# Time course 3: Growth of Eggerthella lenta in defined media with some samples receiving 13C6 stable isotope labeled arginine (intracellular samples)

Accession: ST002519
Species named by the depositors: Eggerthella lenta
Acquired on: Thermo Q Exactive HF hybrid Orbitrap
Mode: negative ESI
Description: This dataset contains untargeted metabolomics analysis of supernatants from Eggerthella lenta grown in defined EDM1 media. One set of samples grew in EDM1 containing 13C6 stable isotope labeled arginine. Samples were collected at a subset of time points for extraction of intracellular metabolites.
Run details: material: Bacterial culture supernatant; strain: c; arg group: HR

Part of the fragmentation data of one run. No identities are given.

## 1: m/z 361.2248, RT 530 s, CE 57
136.0994 100
180.1086 81

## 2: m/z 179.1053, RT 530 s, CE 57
136.0994 100
135.0962 9

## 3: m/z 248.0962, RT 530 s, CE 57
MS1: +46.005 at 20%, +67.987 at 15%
136.0994 100
180.1086 50
99.9257 7
204.0867 4

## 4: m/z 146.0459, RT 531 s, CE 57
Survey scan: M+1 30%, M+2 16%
61.9883 100
102.0562 45
116.9208 20
128.0353 19
102.9492 11
123.9466 10
146.0455 8
83.9411 6

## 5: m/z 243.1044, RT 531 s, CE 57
61.9883 100

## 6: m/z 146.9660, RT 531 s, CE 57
61.9883 100
123.9464 10
103.0595 7
102.9488 7

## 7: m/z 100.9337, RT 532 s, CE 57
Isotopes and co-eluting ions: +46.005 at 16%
100.9332 100
59.0319 63

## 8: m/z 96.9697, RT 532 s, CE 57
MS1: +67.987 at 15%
78.9591 100
96.9696 12

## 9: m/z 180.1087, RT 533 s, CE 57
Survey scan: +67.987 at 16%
136.0994 100

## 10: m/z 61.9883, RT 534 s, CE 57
61.9883 100

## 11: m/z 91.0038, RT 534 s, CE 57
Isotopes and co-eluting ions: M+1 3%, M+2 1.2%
68.8367 100
55.8120 82
79.0673 79
64.7796 75
51.2461 67

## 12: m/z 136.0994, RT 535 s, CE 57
136.0994 100
99.9260 16
100.9255 5
57.0019 4

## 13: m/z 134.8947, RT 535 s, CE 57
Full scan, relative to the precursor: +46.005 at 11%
134.8948 100
99.9257 22
75.0090 4

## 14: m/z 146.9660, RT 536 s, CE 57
61.9883 100

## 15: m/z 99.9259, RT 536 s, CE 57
99.9259 100
76.7288 1
84.6809 1

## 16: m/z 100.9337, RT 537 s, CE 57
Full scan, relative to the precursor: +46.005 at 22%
99.9259 100
100.9258 5
100.9336 2
100.9461 1

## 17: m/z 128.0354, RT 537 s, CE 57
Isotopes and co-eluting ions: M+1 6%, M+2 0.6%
128.0353 100
104.1714 5

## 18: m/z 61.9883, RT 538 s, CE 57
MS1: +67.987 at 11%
61.9883 100

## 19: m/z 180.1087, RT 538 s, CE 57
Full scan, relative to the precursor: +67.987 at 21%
136.0994 100

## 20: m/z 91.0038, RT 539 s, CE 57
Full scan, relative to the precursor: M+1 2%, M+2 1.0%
57.3203 100
54.3964 97
76.0805 97
58.2805 97

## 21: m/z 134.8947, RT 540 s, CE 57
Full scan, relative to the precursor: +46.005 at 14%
134.8948 100
99.9259 23
75.0087 4
103.9991 2
66.9730 2

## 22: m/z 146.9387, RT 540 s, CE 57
61.9883 100

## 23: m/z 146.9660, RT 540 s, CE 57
61.9883 100

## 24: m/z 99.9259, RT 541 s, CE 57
99.9259 100
50.2849 1
75.7961 1
80.4741 1
69.1535 1
64.2797 1

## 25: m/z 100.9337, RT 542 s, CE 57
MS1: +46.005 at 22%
99.9259 100
100.9260 6
99.9466 2
100.9461 1
100.9332 1

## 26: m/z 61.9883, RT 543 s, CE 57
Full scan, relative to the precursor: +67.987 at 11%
61.9883 100

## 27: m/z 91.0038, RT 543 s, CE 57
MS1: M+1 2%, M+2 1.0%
61.3535 100
50.9421 97
65.9145 89
59.5347 82

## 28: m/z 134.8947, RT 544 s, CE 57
134.8947 100
99.9258 26
128.8947 2

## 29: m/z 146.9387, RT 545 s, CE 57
61.9883 100

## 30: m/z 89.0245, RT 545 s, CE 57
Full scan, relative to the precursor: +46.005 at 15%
89.0244 100
52.6375 11
64.7301 11
65.0987 11
54.6244 10

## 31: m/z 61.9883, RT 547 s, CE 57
61.9883 100

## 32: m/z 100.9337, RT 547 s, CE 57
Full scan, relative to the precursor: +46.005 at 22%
100.9329 100
83.9308 66

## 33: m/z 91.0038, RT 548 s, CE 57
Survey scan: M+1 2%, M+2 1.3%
77.5891 100
63.7202 97
73.2038 80

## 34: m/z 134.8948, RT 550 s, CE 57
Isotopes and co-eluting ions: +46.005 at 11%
134.8948 100
99.9259 17
75.0087 4

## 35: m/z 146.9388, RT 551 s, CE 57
61.9883 100
102.9488 12
123.9467 10
87.9257 4

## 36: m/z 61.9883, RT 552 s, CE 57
61.9883 100

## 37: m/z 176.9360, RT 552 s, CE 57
78.9591 100
176.9360 16
158.9255 16

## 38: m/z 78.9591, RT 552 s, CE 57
78.9591 100
62.9641 1

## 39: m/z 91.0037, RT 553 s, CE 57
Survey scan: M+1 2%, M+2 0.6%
68.7493 100
55.4165 96

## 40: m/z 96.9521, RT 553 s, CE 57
78.9591 100

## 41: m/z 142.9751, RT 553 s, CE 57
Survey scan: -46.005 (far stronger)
76.7810 100
92.8170 90
53.7313 84
114.3800 83
93.6033 81
140.1422 81

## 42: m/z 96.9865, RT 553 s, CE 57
78.9591 100

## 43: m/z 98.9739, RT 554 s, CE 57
80.9634 100
78.9591 38
98.9739 18

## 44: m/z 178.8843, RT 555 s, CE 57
78.9591 100
80.9633 8

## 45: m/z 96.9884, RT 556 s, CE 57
78.9591 100

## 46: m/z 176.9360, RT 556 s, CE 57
78.9591 100
158.9255 14
176.9361 13

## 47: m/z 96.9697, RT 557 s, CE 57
78.9591 100
96.9697 11

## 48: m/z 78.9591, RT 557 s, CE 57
78.9591 100
62.9641 1

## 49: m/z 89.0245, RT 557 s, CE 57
89.0244 100
67.9688 15
51.4309 14
71.0397 13

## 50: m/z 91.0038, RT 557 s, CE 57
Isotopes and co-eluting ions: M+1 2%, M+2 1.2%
67.3062 100
83.1994 99
66.4378 96
61.5903 94

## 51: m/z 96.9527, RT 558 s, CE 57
78.9591 100

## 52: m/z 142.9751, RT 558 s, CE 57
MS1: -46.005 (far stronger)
64.2949 100
93.8939 94
53.4121 91

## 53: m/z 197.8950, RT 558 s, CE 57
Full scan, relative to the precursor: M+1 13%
197.8951 100
78.9591 67
117.9287 5
100.9260 3

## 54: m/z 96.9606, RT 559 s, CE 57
78.9591 100

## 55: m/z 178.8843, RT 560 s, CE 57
78.9591 100

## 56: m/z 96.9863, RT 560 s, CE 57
78.9591 100

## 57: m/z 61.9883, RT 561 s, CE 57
61.9883 100

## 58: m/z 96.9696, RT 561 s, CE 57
78.9591 100
96.9697 12

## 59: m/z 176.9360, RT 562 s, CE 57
78.9591 100
176.9360 18
158.9255 17

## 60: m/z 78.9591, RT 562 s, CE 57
78.9591 100
62.9641 1
